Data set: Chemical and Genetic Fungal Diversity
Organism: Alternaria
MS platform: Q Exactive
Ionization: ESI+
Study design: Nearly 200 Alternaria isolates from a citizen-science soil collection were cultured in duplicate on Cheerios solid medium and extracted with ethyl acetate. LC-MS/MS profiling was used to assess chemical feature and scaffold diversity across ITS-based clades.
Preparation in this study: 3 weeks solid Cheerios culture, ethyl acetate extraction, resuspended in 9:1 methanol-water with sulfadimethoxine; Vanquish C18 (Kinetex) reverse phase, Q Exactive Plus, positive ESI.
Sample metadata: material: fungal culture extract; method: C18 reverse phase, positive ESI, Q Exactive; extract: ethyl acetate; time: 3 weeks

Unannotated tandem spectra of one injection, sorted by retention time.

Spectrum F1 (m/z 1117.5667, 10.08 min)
mz,intensity
398.141,16
412.158,28
465.132,28
470.198,21
484.214,26
502.225,16
609.261,29
755.370,16
827.428,34
898.478,50
899.481,18
920.460,34
921.464,18
1117.567,100

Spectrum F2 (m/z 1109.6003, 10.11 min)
mz,intensity
412.157,55
438.143,33
465.132,85
483.207,46
484.214,45
501.218,37
502.224,20
609.260,82
637.292,26
662.301,21
680.310,100
841.442,20
894.483,64
912.494,67

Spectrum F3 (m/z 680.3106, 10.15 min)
mz,intensity
336.076,10
364.072,14
412.157,38
421.142,13
438.144,23
440.189,11
447.119,12
448.128,10
465.132,100
466.135,14
609.262,94
610.264,21
637.293,30
680.311,46

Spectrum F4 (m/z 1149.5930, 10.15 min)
mz,intensity
236.089,30
380.220,20
412.156,27
465.131,25
470.111,24
484.214,32
632.251,65
864.433,72
865.438,36
907.453,37
908.457,47
912.491,19
952.484,55
1149.585,100

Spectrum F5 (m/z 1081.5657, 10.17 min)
mz,intensity
412.158,43
438.144,30
465.132,81
579.303,30
595.246,32
609.261,100
610.264,35
651.363,35
666.295,28
680.311,87
681.313,42
813.413,33
866.442,43
884.456,86

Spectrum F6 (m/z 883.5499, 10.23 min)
mz,intensity
400.206,16
412.158,9
418.217,23
454.254,19
472.264,98
473.267,17
579.301,19
593.316,9
739.426,19
811.484,46
812.484,17
813.402,9
865.530,17
883.540,100

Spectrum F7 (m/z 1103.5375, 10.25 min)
mz,intensity
163.024,34
419.176,17
454.253,16
472.264,64
579.301,46
580.305,16
651.358,21
739.425,32
740.429,16
811.483,67
812.486,42
883.540,100
884.552,62
898.479,22

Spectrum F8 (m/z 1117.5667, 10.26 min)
mz,intensity
236.089,15
398.141,25
412.158,29
465.132,23
470.199,24
484.215,30
488.209,17
502.225,17
511.226,13
525.242,13
755.371,18
827.429,29
898.479,41
1117.567,100

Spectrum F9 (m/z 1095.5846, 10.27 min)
mz,intensity
198.113,55
398.141,40
412.158,47
451.117,36
465.132,82
487.202,62
501.219,39
595.244,59
609.261,94
666.295,58
680.310,92
827.428,35
880.468,100
898.479,79

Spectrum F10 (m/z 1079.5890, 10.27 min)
mz,intensity
412.157,25
419.176,29
438.141,25
465.131,55
472.264,39
579.300,76
609.262,63
633.350,27
651.360,100
680.311,75
864.470,37
865.529,52
882.482,40
883.541,57

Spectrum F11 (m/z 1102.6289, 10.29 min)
mz,intensity
418.216,7
419.175,9
454.253,9
472.264,44
579.300,31
593.316,7
651.358,17
739.425,22
740.428,7
811.482,51
812.486,16
883.539,82
884.544,25
1102.627,100

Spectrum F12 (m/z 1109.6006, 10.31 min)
mz,intensity
412.157,46
438.144,22
465.132,70
483.207,50
484.214,38
501.218,46
502.224,21
609.260,77
637.292,25
680.310,100
841.442,28
894.483,60
912.494,80
913.498,21

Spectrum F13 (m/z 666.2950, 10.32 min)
mz,intensity
398.141,20
407.127,13
412.157,16
424.129,19
433.103,9
434.113,12
451.116,96
452.119,14
465.130,8
595.246,100
596.250,20
623.278,28
648.285,7
666.296,54

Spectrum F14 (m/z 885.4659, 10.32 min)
mz,intensity
384.126,47
412.158,48
456.178,34
472.264,98
473.187,33
473.267,100
474.193,43
484.214,52
502.225,31
740.429,37
812.488,94
813.417,68
814.410,67
841.442,32

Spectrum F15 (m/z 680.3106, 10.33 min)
mz,intensity
364.072,12
412.157,36
421.142,13
438.145,24
440.189,12
442.204,10
447.119,10
448.128,10
465.132,92
466.135,12
609.262,100
610.265,22
637.293,31
680.311,53

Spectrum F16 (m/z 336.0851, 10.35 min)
mz,intensity
95.086,4
187.985,9
211.001,11
229.960,100
233.991,14
238.996,35
254.032,5
257.007,13
280.023,13
290.054,7
295.058,31
313.069,53
314.073,5
336.085,70

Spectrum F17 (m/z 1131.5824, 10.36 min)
mz,intensity
236.089,26
412.157,28
430.167,14
434.266,18
465.132,13
484.214,30
501.217,17
502.225,20
525.242,14
841.443,17
912.494,35
934.476,100
935.479,37
1131.582,50

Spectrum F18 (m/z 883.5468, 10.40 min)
mz,intensity
119.086,26
412.158,10
418.216,11
427.251,10
454.254,16
472.264,77
473.267,12
484.214,10
579.300,18
739.426,19
811.484,46
812.488,18
813.404,13
883.540,100

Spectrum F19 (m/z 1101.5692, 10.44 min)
mz,intensity
198.112,16
236.090,11
412.157,13
465.131,13
484.214,8
609.262,13
680.311,9
703.300,23
811.442,19
882.482,25
883.537,23
904.464,13
905.466,8
1101.570,100

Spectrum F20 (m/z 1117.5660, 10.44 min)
mz,intensity
398.141,15
412.157,48
430.168,15
470.199,16
484.214,53
501.218,17
502.225,34
525.241,21
827.429,23
841.443,29
898.478,46
912.494,66
913.496,23
1117.567,100

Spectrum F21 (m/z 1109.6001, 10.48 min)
mz,intensity
412.157,74
430.167,42
438.143,24
465.132,90
483.207,33
484.214,41
501.217,100
502.224,25
609.260,85
637.292,26
680.310,82
841.443,22
894.483,65
912.494,50

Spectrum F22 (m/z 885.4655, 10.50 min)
mz,intensity
119.086,100
398.142,59
427.251,31
470.199,61
471.203,30
472.264,74
473.267,90
488.208,42
511.226,32
580.303,28
740.430,29
812.487,81
813.418,53
814.409,46

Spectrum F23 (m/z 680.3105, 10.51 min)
mz,intensity
336.076,10
364.071,12
412.157,32
421.142,13
438.144,23
440.189,12
442.203,10
448.128,10
465.132,100
466.134,14
609.261,94
610.264,21
637.293,29
680.310,50

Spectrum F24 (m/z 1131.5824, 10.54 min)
mz,intensity
410.141,11
412.157,53
430.167,14
465.132,20
484.214,53
501.217,18
502.225,30
525.241,16
769.385,12
841.443,40
869.475,12
912.493,100
913.496,28
1131.582,86

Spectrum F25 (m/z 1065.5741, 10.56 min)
mz,intensity
412.157,35
438.144,29
465.132,70
483.207,20
484.216,17
596.254,20
609.260,85
637.290,23
652.318,21
662.300,24
680.311,100
681.311,19
850.450,23
868.463,38

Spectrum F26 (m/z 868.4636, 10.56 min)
mz,intensity
410.140,25
412.157,68
440.188,40
465.133,30
483.209,20
484.215,100
502.226,55
525.241,55
596.256,28
609.298,52
650.324,23
697.311,21
797.423,44
868.466,27

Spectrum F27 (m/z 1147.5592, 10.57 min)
mz,intensity
412.157,43
430.167,13
465.132,13
484.215,43
501.217,15
502.225,28
525.241,19
697.313,16
769.389,11
841.442,45
842.448,13
869.475,15
912.493,100
913.497,34

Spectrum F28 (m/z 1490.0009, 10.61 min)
mz,intensity
398.142,9
412.158,11
470.199,12
484.215,13
488.210,8
502.225,8
525.242,7
683.298,9
755.370,8
827.428,36
855.459,13
880.467,8
898.478,100
899.481,16

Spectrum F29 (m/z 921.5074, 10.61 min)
mz,intensity
267.175,13
340.227,13
394.275,15
420.166,22
474.212,38
492.223,34
510.234,25
533.249,20
831.443,30
885.487,64
886.490,21
902.511,11
903.500,100
904.502,32

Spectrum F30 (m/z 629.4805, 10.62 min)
mz,intensity
57.070,3
362.188,14
418.251,37
419.254,7
474.313,100
475.317,21
530.376,50
531.380,11
586.438,52
587.442,13

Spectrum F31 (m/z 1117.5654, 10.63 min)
mz,intensity
398.141,25
412.158,29
470.199,30
484.215,27
488.210,19
502.225,18
525.241,15
683.298,17
755.370,19
827.429,50
855.459,14
898.478,100
899.481,29
1117.566,73

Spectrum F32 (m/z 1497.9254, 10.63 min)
mz,intensity
412.157,19
430.167,7
484.214,26
501.217,13
502.225,16
525.241,12
697.314,10
769.386,9
841.443,35
842.446,6
869.475,11
894.483,9
912.494,100
913.497,23

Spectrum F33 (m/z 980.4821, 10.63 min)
mz,intensity
410.140,12
412.157,57
430.169,17
484.215,68
501.218,21
502.225,39
525.242,31
697.314,14
769.384,16
841.445,44
842.449,12
912.494,100
913.498,29
980.484,27

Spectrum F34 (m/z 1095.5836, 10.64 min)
mz,intensity
398.142,70
412.158,63
451.116,81
465.132,93
484.216,36
487.202,63
501.222,36
595.245,91
609.262,100
666.296,84
680.311,94
880.468,96
881.469,36
898.479,94

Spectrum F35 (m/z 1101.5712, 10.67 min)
mz,intensity
198.113,14
236.090,10
412.157,22
465.132,17
484.217,14
502.225,12
595.284,9
609.275,12
703.300,17
811.433,33
882.483,53
883.491,13
904.471,12
1101.570,100

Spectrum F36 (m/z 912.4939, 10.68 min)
mz,intensity
410.141,21
412.157,89
430.168,32
483.206,15
484.214,100
485.220,18
501.218,40
502.225,72
525.241,25
697.313,16
769.385,18
841.443,63
869.474,22
912.494,77

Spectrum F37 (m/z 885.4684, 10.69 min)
mz,intensity
398.142,45
412.159,20
455.258,20
470.199,40
472.264,79
473.267,89
484.214,19
488.210,30
511.226,24
580.304,30
740.429,37
812.487,100
813.495,29
814.404,30

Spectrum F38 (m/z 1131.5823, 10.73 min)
mz,intensity
412.157,48
430.167,16
465.132,20
484.214,54
501.218,19
502.225,37
525.241,27
697.313,19
769.386,18
841.443,47
869.476,15
912.494,100
913.497,28
1131.582,88

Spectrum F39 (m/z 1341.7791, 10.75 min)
mz,intensity
410.141,17
412.157,75
430.167,30
484.214,83
501.217,36
502.225,42
525.241,37
697.312,16
769.388,18
841.442,47
869.474,17
894.485,29
912.494,100
913.496,29

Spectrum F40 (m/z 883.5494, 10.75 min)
mz,intensity
398.143,10
400.206,9
412.159,9
418.217,11
454.254,18
470.197,10
472.264,77
473.268,13
579.301,22
739.426,20
811.484,48
812.484,21
813.402,10
883.540,100

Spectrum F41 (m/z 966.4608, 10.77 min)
mz,intensity
227.201,36
309.280,26
398.140,22
412.157,28
470.197,34
484.217,36
488.208,21
502.225,24
525.242,19
683.298,19
827.429,46
898.478,100
899.481,39
966.462,30

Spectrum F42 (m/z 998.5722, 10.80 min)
mz,intensity
412.157,32
430.168,11
465.132,9
484.215,42
485.220,11
501.218,19
502.225,30
525.241,20
697.312,10
841.442,41
842.449,14
869.475,13
912.494,100
913.497,37

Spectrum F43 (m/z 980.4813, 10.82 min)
mz,intensity
412.157,44
430.168,14
484.214,52
501.217,23
502.225,35
525.241,25
697.313,15
769.386,13
841.443,39
842.446,10
869.474,12
912.494,100
913.497,28
980.482,27

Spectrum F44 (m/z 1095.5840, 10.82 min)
mz,intensity
198.113,59
412.157,75
451.116,71
465.132,52
484.215,47
501.218,64
595.246,100
609.257,33
666.296,85
680.311,36
880.474,37
894.483,38
898.483,45
912.494,36

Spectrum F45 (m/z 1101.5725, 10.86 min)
mz,intensity
198.113,14
412.157,23
484.213,14
502.224,10
595.288,11
596.253,11
609.300,11
811.430,19
825.444,21
882.482,38
883.483,9
896.497,44
897.500,11
1101.570,100

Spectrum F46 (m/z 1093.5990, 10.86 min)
mz,intensity
412.156,28
438.144,64
465.132,61
467.213,27
499.202,30
607.245,34
609.262,44
664.315,33
680.311,62
825.446,26
878.488,81
879.492,25
896.498,100
897.501,37

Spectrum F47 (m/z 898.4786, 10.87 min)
mz,intensity
398.141,53
412.158,50
470.199,61
484.215,59
487.202,30
488.209,48
501.218,30
502.225,49
683.298,28
755.371,24
827.429,93
828.432,34
855.459,33
898.479,100

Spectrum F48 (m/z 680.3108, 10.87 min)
mz,intensity
288.053,10
364.072,11
412.157,34
421.142,12
438.144,22
440.189,12
447.119,10
465.132,97
466.134,13
485.223,11
609.261,100
610.264,21
637.293,30
680.311,45

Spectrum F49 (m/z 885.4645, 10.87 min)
mz,intensity
398.142,47
470.198,49
471.204,24
472.264,74
473.267,84
484.214,22
487.201,22
488.208,38
511.226,24
580.302,27
740.428,30
812.488,100
813.416,48
814.408,50

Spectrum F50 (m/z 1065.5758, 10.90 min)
mz,intensity
412.157,44
438.142,23
440.189,20
465.132,87
484.215,24
596.255,35
609.261,87
637.290,36
652.317,27
662.301,20
680.311,100
681.315,21
850.456,22
868.466,44

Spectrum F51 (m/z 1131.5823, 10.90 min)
mz,intensity
412.157,41
430.167,14
484.214,48
501.217,19
502.225,31
525.241,22
697.313,15
769.386,15
841.443,43
842.446,13
869.475,13
912.494,100
913.497,33
1131.582,52

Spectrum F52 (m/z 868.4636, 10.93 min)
mz,intensity
412.157,83
440.189,34
465.132,26
471.170,36
484.215,100
502.225,69
525.243,57
596.253,67
609.300,91
610.299,25
650.325,51
797.415,41
839.430,27
868.468,37

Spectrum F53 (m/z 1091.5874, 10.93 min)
mz,intensity
412.156,30
438.145,24
448.128,14
465.131,63
605.234,7
607.250,8
609.261,100
610.264,16
637.295,28
662.305,27
680.312,91
681.313,26
876.470,8
894.486,18

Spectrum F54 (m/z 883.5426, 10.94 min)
mz,intensity
398.142,6
400.206,9
418.217,10
454.254,13
472.264,53
473.271,7
579.301,16
593.318,7
739.427,17
740.427,6
811.482,45
812.487,15
813.401,11
883.539,100

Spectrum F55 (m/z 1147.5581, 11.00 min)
mz,intensity
412.157,36
430.167,8
484.214,38
485.217,6
501.220,15
502.224,20
525.241,17
697.310,8
841.442,47
842.444,16
869.474,13
912.492,100
913.497,42
1147.555,22

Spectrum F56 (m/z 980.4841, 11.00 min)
mz,intensity
309.278,14
410.141,11
412.157,48
430.168,14
484.214,47
501.218,22
502.225,33
525.242,26
697.312,13
841.442,44
869.478,12
912.494,100
913.495,27
980.477,22

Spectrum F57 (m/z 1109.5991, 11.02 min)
mz,intensity
412.157,65
430.168,29
465.132,80
483.207,27
484.214,36
501.217,73
502.224,22
609.260,100
637.293,34
680.311,99
841.444,22
894.483,65
895.486,18
912.494,60

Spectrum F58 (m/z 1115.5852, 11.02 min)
mz,intensity
412.157,35
465.132,21
484.215,26
502.225,18
596.254,20
607.244,13
609.300,37
650.326,17
825.449,59
826.451,16
839.428,14
896.499,100
897.500,31
1115.587,96

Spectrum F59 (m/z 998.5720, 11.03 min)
mz,intensity
412.157,45
430.166,13
484.215,53
485.220,11
501.217,24
502.224,38
525.240,25
697.316,15
769.386,15
841.442,44
842.447,16
869.476,12
912.493,100
913.497,50

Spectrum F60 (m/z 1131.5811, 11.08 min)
mz,intensity
412.157,41
430.168,12
465.132,14
484.214,48
501.218,17
502.225,30
525.241,24
697.312,14
769.385,16
841.442,43
869.475,14
912.494,100
913.496,29
1131.581,60

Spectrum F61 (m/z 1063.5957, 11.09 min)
mz,intensity
364.072,25
412.156,24
424.130,48
438.144,100
448.129,49
465.132,45
499.202,45
593.230,34
607.245,53
650.302,55
664.315,39
809.419,48
866.487,58
912.489,33

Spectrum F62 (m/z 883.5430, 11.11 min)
mz,intensity
400.206,9
402.222,5
418.216,7
454.254,14
472.264,61
473.267,11
526.312,5
579.300,18
593.318,6
739.425,17
740.430,6
811.483,44
812.487,15
883.540,100

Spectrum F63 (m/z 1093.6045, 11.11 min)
mz,intensity
412.157,35
438.144,75
448.128,30
465.132,77
467.213,31
499.202,31
607.245,40
609.260,52
664.316,29
680.311,65
825.449,30
878.488,77
896.498,100
897.502,30

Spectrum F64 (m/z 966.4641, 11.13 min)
mz,intensity
311.295,29
312.297,21
398.141,15
412.156,21
470.199,20
484.214,29
488.208,18
606.552,14
683.298,16
827.434,46
898.481,100
899.474,24
920.456,15
966.460,26

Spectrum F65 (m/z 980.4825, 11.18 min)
mz,intensity
412.157,40
430.167,16
484.214,48
501.218,20
502.225,40
525.241,26
697.314,15
769.386,17
841.443,40
842.446,10
869.473,14
912.493,100
913.495,30
980.479,25

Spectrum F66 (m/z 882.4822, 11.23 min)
mz,intensity
412.156,35
454.202,19
472.264,72
484.216,28
485.231,25
579.304,20
582.239,32
595.283,41
636.304,23
739.425,34
811.446,100
812.439,29
864.475,30
882.483,76

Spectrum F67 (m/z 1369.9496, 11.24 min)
mz,intensity
327.077,4
383.140,15
439.203,46
440.207,12
495.266,100
496.269,29
551.329,46
552.332,16
607.391,43
608.394,17
663.453,72
664.456,31

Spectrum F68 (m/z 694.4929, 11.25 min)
mz,intensity
57.070,7
327.079,5
383.141,22
384.142,5
439.203,53
440.207,10
495.266,100
496.269,22
551.329,50
552.332,13
607.391,48
608.394,14
663.453,50
664.456,18

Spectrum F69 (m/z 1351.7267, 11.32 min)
mz,intensity
236.089,9
380.220,10
412.157,15
484.214,20
502.225,12
685.434,27
686.437,80
687.440,87
688.444,36
728.469,8
841.444,9
923.443,11
935.484,20
1351.735,100

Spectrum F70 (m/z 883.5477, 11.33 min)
mz,intensity
398.142,6
400.206,7
412.159,6
418.217,10
454.255,15
472.264,67
473.267,10
484.215,7
579.301,19
593.316,8
739.426,21
811.484,49
812.486,19
883.540,100

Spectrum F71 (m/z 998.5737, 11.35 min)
mz,intensity
307.263,14
309.279,28
412.157,33
430.167,10
484.214,35
501.218,19
502.225,27
525.242,16
697.316,12
841.442,39
842.446,15
894.486,9
912.494,100
913.496,44

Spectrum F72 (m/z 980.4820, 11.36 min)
mz,intensity
410.141,9
412.157,39
430.167,14
484.214,46
501.218,19
502.225,33
525.241,25
697.312,14
769.386,15
841.443,38
869.474,12
912.494,100
913.496,27
980.481,24

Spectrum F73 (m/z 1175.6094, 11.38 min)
mz,intensity
176.032,25
232.094,43
236.089,28
380.219,24
412.157,33
484.214,36
502.225,25
841.443,23
912.494,44
934.477,23
935.482,29
966.501,91
967.504,33
1175.610,100

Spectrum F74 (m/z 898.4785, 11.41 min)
mz,intensity
398.141,55
412.158,49
470.199,60
484.215,56
487.202,25
488.209,44
502.225,40
525.241,23
683.298,30
755.370,24
827.429,91
828.432,32
855.459,31
898.478,100

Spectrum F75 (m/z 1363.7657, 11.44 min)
mz,intensity
236.089,6
412.157,18
484.215,19
501.218,7
502.225,17
525.242,12
697.313,8
769.385,10
841.444,16
869.478,7
912.493,16
934.442,30
935.463,13
1363.767,100

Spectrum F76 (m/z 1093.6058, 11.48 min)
mz,intensity
214.107,45
412.157,25
412.284,48
438.143,27
465.132,47
467.212,21
607.245,25
609.260,30
664.315,25
680.311,44
825.447,21
878.488,78
896.498,100
897.501,32

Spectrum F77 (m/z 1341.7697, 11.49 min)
mz,intensity
412.157,40
430.169,16
483.208,13
484.215,44
485.220,13
495.265,17
501.218,32
502.225,24
525.242,20
841.442,36
869.476,13
894.477,31
912.491,100
913.494,24

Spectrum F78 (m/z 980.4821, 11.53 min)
mz,intensity
412.157,37
430.167,13
484.215,41
501.217,17
502.225,24
525.241,18
697.314,12
769.386,10
841.443,37
842.446,9
869.475,12
912.494,100
913.497,25
980.483,27

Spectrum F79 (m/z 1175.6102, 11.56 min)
mz,intensity
232.094,21
412.157,42
484.214,49
501.218,17
502.225,34
525.242,24
697.312,18
841.443,44
912.494,99
913.498,30
934.477,17
966.501,56
967.505,18
1175.610,100

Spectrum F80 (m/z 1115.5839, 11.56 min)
mz,intensity
412.157,33
465.132,16
484.215,26
502.225,16
525.242,12
596.255,21
609.299,33
650.324,15
825.450,54
826.452,15
839.429,12
896.499,100
897.502,30
1115.587,58

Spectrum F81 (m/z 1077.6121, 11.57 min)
mz,intensity
336.077,21
364.072,24
438.144,100
448.128,52
465.132,59
467.213,26
476.161,20
499.202,57
607.246,54
664.316,67
665.320,18
823.434,32
880.503,57
881.507,21

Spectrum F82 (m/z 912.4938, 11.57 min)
mz,intensity
410.141,20
412.157,72
430.168,22
484.214,76
485.220,17
501.217,47
502.225,54
525.242,17
697.313,20
769.386,15
841.443,80
842.446,25
869.475,29
912.494,100

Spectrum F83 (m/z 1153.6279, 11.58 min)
mz,intensity
412.158,30
422.077,47
479.147,44
484.214,33
501.217,84
502.224,27
621.262,73
636.249,29
653.288,41
724.337,100
841.444,29
894.484,63
912.495,89
913.497,32

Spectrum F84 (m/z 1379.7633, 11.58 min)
mz,intensity
236.089,5
412.157,14
430.167,5
450.262,10
484.215,16
501.219,5
502.225,10
525.242,7
697.315,5
769.383,5
841.443,8
912.494,8
950.471,7
1379.762,100

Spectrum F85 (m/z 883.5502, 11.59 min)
mz,intensity
400.207,7
412.157,12
418.217,12
454.257,13
472.265,65
473.268,10
484.212,12
579.302,16
739.422,19
811.482,49
812.488,23
813.410,18
865.520,9
883.540,100

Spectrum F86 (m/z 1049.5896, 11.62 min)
mz,intensity
364.070,17
412.158,18
438.143,53
448.128,31
465.133,43
467.211,20
469.231,25
471.167,18
499.202,59
607.246,49
664.316,100
665.320,19
823.433,67
852.471,65

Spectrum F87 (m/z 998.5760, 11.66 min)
mz,intensity
412.157,29
430.169,8
484.215,31
501.217,18
502.224,25
525.241,14
697.314,9
769.384,12
841.444,35
842.445,13
869.479,12
894.488,8
912.494,100
913.497,36

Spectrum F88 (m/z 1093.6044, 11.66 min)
mz,intensity
412.157,28
438.143,34
465.132,57
467.212,34
484.215,25
499.203,32
607.246,34
609.262,33
664.317,24
680.310,38
825.449,22
878.489,87
896.499,100
897.501,26

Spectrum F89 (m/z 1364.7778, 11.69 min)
mz,intensity
412.157,20
484.215,23
485.220,7
501.218,7
502.225,18
525.243,12
769.385,8
841.442,13
842.448,8
912.493,15
913.497,10
934.462,7
935.474,11
1364.769,100

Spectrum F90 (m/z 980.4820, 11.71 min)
mz,intensity
410.142,10
412.157,43
430.168,16
484.215,51
501.218,21
502.225,34
525.242,27
697.313,16
769.386,16
841.443,41
869.476,14
912.494,100
913.496,25
980.482,25

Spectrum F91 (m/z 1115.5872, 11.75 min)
mz,intensity
412.158,49
465.132,25
484.215,38
502.226,24
596.254,33
609.300,70
637.292,19
650.324,32
825.449,75
853.472,20
878.490,22
896.499,100
897.502,25
1115.588,98
